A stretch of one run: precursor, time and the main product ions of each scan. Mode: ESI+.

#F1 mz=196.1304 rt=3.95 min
mz = [113.9635, 196.1306, 131.9740, 125.9638, 172.9776, 90.9473, 149.9612, 154.9902, 119.9507, 131.9508, 83.9298, 140.9509, 118.9428, 131.9960, 102.9478, 113.9859]
h = [999, 545, 416, 64, 63, 61, 50, 48, 45, 43, 40, 39, 38, 32, 21, 20]

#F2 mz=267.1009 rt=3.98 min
mz = [244.0851, 226.0747, 262.0955, 267.0998]
h = [999, 346, 128, 39]

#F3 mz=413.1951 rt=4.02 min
mz = [244.0850, 413.1949, 226.0750, 262.0954, 344.0085, 267.1005]
h = [999, 575, 289, 124, 99, 38]

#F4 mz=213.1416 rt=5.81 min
mz = [213.1415, 145.0426, 129.0477, 195.1310, 197.1103, 179.0996, 131.0269, 147.0217, 113.0163, 88.0756, 195.0943, 95.0158]
h = [999, 347, 245, 195, 103, 68, 62, 25, 23, 14, 12, 8]

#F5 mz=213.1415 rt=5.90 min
mz = [213.1415, 145.0426, 129.0477, 195.1310, 197.1102, 131.0270, 179.0997, 147.0218, 113.0165, 88.0757, 195.0939, 95.0158]
h = [999, 328, 219, 205, 97, 68, 65, 22, 18, 14, 11, 10]

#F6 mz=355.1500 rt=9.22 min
mz = [355.1487, 199.0702, 255.1324, 77.9689, 337.1387, 308.8994, 299.0858, 218.8689, 276.8734, 331.9152, 258.8622, 241.1172, 309.1430, 311.1584, 90.9765, 237.0870, 281.0709, 104.9460]
h = [999, 139, 113, 105, 72, 62, 61, 53, 29, 15, 12, 11, 11, 11, 10, 8, 8, 7]

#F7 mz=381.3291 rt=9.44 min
mz = [381.3291, 145.0425, 129.0477, 363.3184, 365.2985, 347.2867, 131.0269, 210.1854, 113.0164, 80.9476, 147.0215, 227.2111]
h = [999, 159, 129, 69, 42, 24, 19, 18, 9, 7, 6, 6]

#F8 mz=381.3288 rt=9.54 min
mz = [381.3290, 145.0425, 129.0475, 363.3183, 365.2970, 131.0272, 347.2874, 113.0163, 147.0218, 210.1853, 345.2740]
h = [999, 152, 152, 71, 30, 29, 28, 18, 14, 13, 7]

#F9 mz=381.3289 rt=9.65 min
mz = [381.3292, 145.0425, 129.0476, 363.3192, 365.2996, 131.0270, 347.2860, 210.1851, 147.0217]
h = [999, 181, 162, 77, 29, 23, 20, 20, 6]

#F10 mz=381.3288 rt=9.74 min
mz = [381.3289, 145.0425, 129.0476, 363.3186, 365.2971, 131.0267, 347.2884, 113.0164, 147.0218]
h = [999, 184, 142, 86, 37, 28, 21, 14, 14]

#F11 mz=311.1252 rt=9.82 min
mz = [142.9383, 311.1253, 209.1172, 237.1118, 109.1009, 144.0410, 135.9437, 178.1430, 107.0849, 121.1005, 105.0760, 75.0918, 201.9781]
h = [999, 976, 222, 215, 73, 55, 52, 48, 48, 45, 45, 45, 44]

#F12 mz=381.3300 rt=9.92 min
mz = [381.3292, 145.0426, 129.0477, 363.3187, 365.2973, 347.2884, 131.0270, 113.0163, 345.2725, 147.0220, 95.0156]
h = [999, 172, 152, 72, 36, 33, 28, 12, 9, 9, 8]

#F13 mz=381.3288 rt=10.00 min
mz = [381.3289, 145.0424, 129.0475, 363.3185, 365.2974, 131.0269, 347.2870, 113.0163, 147.0217, 77.0054]
h = [999, 197, 162, 70, 37, 30, 24, 20, 13, 5]

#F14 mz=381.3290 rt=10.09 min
mz = [381.3292, 145.0426, 129.0477, 363.3188, 365.2976, 347.2870, 131.0271, 113.0165, 147.0222, 345.2720, 95.0156, 77.0054]
h = [999, 166, 164, 74, 36, 32, 25, 16, 10, 7, 7, 6]

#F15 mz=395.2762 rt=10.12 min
mz = [395.2754, 259.1686, 377.2975, 80.9478, 265.1035, 203.1049, 269.2956]
h = [999, 102, 49, 22, 11, 11, 11]

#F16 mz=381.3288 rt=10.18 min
mz = [381.3291, 145.0425, 129.0476, 363.3186, 365.2976, 131.0269, 347.2875, 113.0163, 147.0215, 95.0157, 345.2701, 77.0053]
h = [999, 188, 153, 77, 39, 29, 27, 16, 10, 7, 7, 5]

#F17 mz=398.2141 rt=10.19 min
mz = [357.1467, 380.3162, 81.0185, 94.0261, 194.1150, 180.0992, 164.1048, 150.0884, 236.1255, 210.1099]
h = [999, 536, 215, 98, 59, 53, 51, 27, 26, 25]

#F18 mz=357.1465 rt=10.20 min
mz = [357.1469, 339.2274, 327.1773, 220.9341, 341.2085, 254.2479, 156.1937, 78.0983]
h = [999, 152, 56, 51, 39, 33, 29, 28]

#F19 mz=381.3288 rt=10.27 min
mz = [381.3290, 145.0425, 129.0476, 363.3186, 365.2975, 131.0269, 347.2870, 113.0164, 95.0158, 147.0218, 345.2722, 77.0053]
h = [999, 180, 161, 70, 38, 28, 28, 11, 9, 7, 6, 6]

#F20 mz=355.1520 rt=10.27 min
mz = [355.1516, 308.8990, 218.8682, 258.8632, 276.8737, 90.9766, 142.9384, 82.9448, 331.9142, 158.9634, 109.1011, 80.9477, 290.8887, 90.9811]
h = [999, 588, 493, 470, 384, 320, 245, 244, 106, 92, 74, 48, 45, 41]

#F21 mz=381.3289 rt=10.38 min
mz = [381.3291, 145.0426, 129.0476, 363.3187, 365.2977, 131.0269, 347.2878, 113.0163, 147.0218, 345.2725, 95.0158, 77.0054]
h = [999, 175, 154, 76, 40, 25, 24, 16, 10, 6, 5, 5]

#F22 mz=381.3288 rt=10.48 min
mz = [381.3291, 145.0425, 129.0476, 363.3186, 365.2975, 131.0269, 347.2870, 113.0162, 147.0217, 345.2737, 95.0157]
h = [999, 170, 141, 73, 33, 26, 26, 15, 9, 7, 6]

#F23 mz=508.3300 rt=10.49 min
mz = [218.1299, 441.2630, 217.1222, 181.1218, 355.1882, 155.0699, 104.1067, 287.2004, 385.2001, 202.1341, 219.1373]
h = [999, 245, 227, 155, 51, 43, 33, 30, 22, 20, 20]

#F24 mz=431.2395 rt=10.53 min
mz = [90.9765, 158.9640, 431.2362, 226.9508, 80.9477, 375.1755, 371.1633, 423.7280, 413.2726, 297.2269, 205.2549, 112.1195]
h = [999, 738, 634, 536, 178, 79, 57, 43, 40, 36, 34, 34]

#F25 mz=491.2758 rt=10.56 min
mz = [435.2331, 181.1221, 82.9447, 445.3815]
h = [999, 244, 182, 151]

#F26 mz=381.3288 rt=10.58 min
mz = [381.3290, 145.0425, 129.0476, 363.3184, 365.2975, 347.2875, 131.0268, 113.0164, 147.0219, 95.0156, 345.2710]
h = [999, 172, 150, 69, 36, 28, 25, 14, 11, 7, 6]

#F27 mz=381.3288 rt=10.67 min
mz = [381.3291, 145.0425, 129.0476, 363.3184, 365.2976, 131.0269, 347.2874, 113.0162, 147.0216, 345.2722, 95.0156, 77.0053]
h = [999, 170, 149, 73, 36, 28, 25, 14, 10, 8, 6, 6]

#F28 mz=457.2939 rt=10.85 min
mz = [181.0856, 401.2315, 457.2980, 237.1478, 125.0233, 247.1325, 153.0908, 181.1217, 167.1433, 209.1535, 383.2227, 125.0961, 203.1439, 119.9784, 83.0491]
h = [999, 754, 663, 436, 371, 363, 221, 204, 194, 172, 51, 46, 38, 28, 25]

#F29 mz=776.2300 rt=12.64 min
mz = [355.0693, 299.0605, 285.0089, 91.0572, 359.0281, 225.0425, 167.0551, 223.0632, 429.0871, 371.0988, 149.0441, 281.0500, 268.9776, 341.0172, 114.0730, 373.0790, 239.0945, 344.9781, 283.0277, 342.9955, 285.0390, 415.0391, 297.0811, 358.9836, 453.0305, 227.0227, 324.9856]
h = [999, 921, 797, 696, 636, 296, 291, 281, 224, 136, 131, 128, 103, 79, 77, 76, 74, 73, 70, 39, 33, 33, 25, 24, 22, 22, 20]

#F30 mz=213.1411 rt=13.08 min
mz = [213.1416, 145.0426, 129.0477, 195.1310, 197.1102, 179.0997, 131.0270, 148.9432, 147.0219, 130.9327, 113.0163, 89.9063, 162.9929, 195.0952, 95.0157, 121.9564]
h = [999, 350, 258, 221, 109, 74, 74, 29, 28, 26, 24, 14, 11, 11, 9, 9]
